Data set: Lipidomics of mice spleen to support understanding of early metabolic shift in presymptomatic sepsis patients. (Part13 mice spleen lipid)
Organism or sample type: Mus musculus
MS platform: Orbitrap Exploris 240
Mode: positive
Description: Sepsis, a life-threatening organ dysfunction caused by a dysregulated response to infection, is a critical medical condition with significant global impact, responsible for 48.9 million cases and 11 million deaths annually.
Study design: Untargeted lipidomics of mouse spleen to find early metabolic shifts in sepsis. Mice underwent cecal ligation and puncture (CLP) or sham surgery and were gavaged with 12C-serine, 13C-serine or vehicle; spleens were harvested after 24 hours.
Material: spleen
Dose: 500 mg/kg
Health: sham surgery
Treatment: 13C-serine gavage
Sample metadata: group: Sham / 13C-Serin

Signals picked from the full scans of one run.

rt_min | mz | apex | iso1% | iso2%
14.45 | 821.262 | 2.7e5 | - | -
14.45 | 660.489 | 2.7e5 | - | -
14.45 | 1334.215 | 2.6e5 | - | -
14.46 | 1389.308 | 3.0e6 | 115 | -
14.46 | 1371.601 | 2.5e6 | - | -
14.46 | 1409.410 | 1.9e6 | - | -
14.46 | 1371.557 | 1.4e6 | - | -
14.46 | 1333.347 | 1.2e6 | 119 | 85
14.46 | 1127.392 | 1.1e6 | 93 | 62
14.46 | 355.070 | 1.1e6 | - | -
14.46 | 1369.667 | 1.1e6 | - | -
14.46 | 203.086 | 8.6e5 | - | -
14.46 | 1371.665 | 8.5e5 | 244 | -
14.46 | 268.978 | 7.1e5 | - | -
14.46 | 1126.390 | 7.0e5 | - | -
14.46 | 1438.460 | 5.7e5 | 113 | 100
14.46 | 1371.037 | 5.5e5 | - | -
14.46 | 1428.357 | 5.5e5 | - | -
14.46 | 342.353 | 5.5e5 | - | -
14.46 | 342.603 | 5.2e5 | 60 | -
14.46 | 368.425 | 4.7e5 | - | -
14.46 | 1099.357 | 4.7e5 | - | -
14.46 | 950.286 | 4.7e5 | 70 | 80
14.46 | 342.852 | 4.4e5 | - | -
14.46 | 1382.392 | 4.0e5 | - | -
14.46 | 227.451 | 3.6e5 | - | -
14.46 | 225.043 | 3.5e5 | - | -
14.46 | 342.339 | 3.4e5 | - | -
14.46 | 424.363 | 3.2e5 | - | -
14.46 | 342.089 | 3.2e5 | - | -
14.46 | 342.589 | 3.1e5 | - | -
14.46 | 528.411 | 3.1e5 | - | -
14.46 | 1418.377 | 3.0e5 | 130 | -
14.46 | 238.099 | 2.8e5 | - | -
14.46 | 1394.401 | 2.8e5 | - | -
14.46 | 1459.312 | 2.7e5 | - | -
14.46 | 892.542 | 2.6e5 | - | -
14.46 | 777.232 | 2.6e5 | - | -
14.46 | 712.645 | 2.5e5 | - | -
14.48 | 1478.242 | 1.7e6 | - | -
14.48 | 484.384 | 3.2e5 | - | -
14.48 | 698.255 | 2.9e5 | - | -
14.50 | 1100.215 | 6.9e5 | 104 | 93
14.50 | 1192.259 | 4.7e5 | - | -
14.50 | 829.717 | 3.8e5 | - | -
14.50 | 1190.266 | 3.0e5 | - | -
14.52 | 1041.246 | 1.3e6 | 88 | 53
14.52 | 1351.430 | 3.2e5 | 103 | 70
14.52 | 569.434 | 2.7e5 | - | -
14.53 | 1040.245 | 1.1e6 | - | -
14.53 | 1234.363 | 7.0e5 | 109 | -
14.53 | 1300.366 | 4.2e5 | - | -
14.55 | 592.676 | 2.6e6 | 42 | 13
14.55 | 1263.389 | 6.5e5 | - | -
14.55 | 1431.345 | 2.7e5 | - | -
14.55 | 1274.257 | 2.7e5 | - | -
14.56 | 650.645 | 1.7e6 | 51 | -
14.56 | 962.322 | 1.2e6 | 95 | 72
14.56 | 1294.286 | 7.5e5 | 121 | 110
14.56 | 1369.279 | 5.4e5 | - | -
14.57 | 672.627 | 8.1e5 | 51 | 26
14.57 | 844.278 | 7.3e5 | 84 | 74
14.57 | 1362.309 | 4.5e5 | - | -
14.57 | 709.517 | 3.5e5 | - | -
14.57 | 723.734 | 3.2e5 | - | -
14.58 | 1356.320 | 1.6e6 | 118 | -
14.58 | 1360.310 | 1.1e6 | - | -
14.58 | 359.029 | 5.7e5 | - | -
14.58 | 616.463 | 3.2e5 | - | -
14.58 | 681.484 | 2.8e5 | - | -
14.58 | 893.546 | 2.6e5 | - | -
14.58 | 750.556 | 2.5e5 | - | -
14.59 | 1216.402 | 2.9e6 | 117 | 92
14.59 | 1230.408 | 2.4e6 | 98 | 86
14.59 | 1189.516 | 1.0e6 | - | -
14.59 | 1229.400 | 9.6e5 | - | -
14.59 | 1430.379 | 8.5e5 | 77 | -
14.59 | 355.070 | 7.4e5 | - | -
14.59 | 1215.384 | 5.8e5 | - | -
14.59 | 1429.379 | 5.3e5 | - | -
14.59 | 624.630 | 4.7e5 | - | -
14.59 | 1111.290 | 4.5e5 | - | -
14.59 | 1236.325 | 4.0e5 | 60 | -
14.59 | 285.010 | 3.9e5 | - | -
14.59 | 703.216 | 3.8e5 | - | -
14.59 | 1173.352 | 3.4e5 | 100 | -
14.59 | 297.098 | 2.6e5 | - | -
14.59 | 1460.316 | 2.5e5 | - | -
14.61 | 203.086 | 6.9e5 | - | -
14.61 | 1354.335 | 5.2e5 | 115 | -
14.61 | 1234.327 | 3.0e5 | - | -
14.62 | 832.278 | 1.1e6 | 83 | 73
14.62 | 1072.309 | 4.1e5 | - | -
14.63 | 1262.363 | 3.2e6 | 108 | 98
14.63 | 1261.377 | 1.5e6 | - | -
14.63 | 1130.332 | 1.2e6 | 89 | 93
14.63 | 1260.377 | 1.1e6 | - | -
14.63 | 1248.340 | 4.2e5 | 98 | 85
14.63 | 1235.326 | 3.8e5 | - | -
14.64 | 1382.416 | 4.5e5 | 67 | -
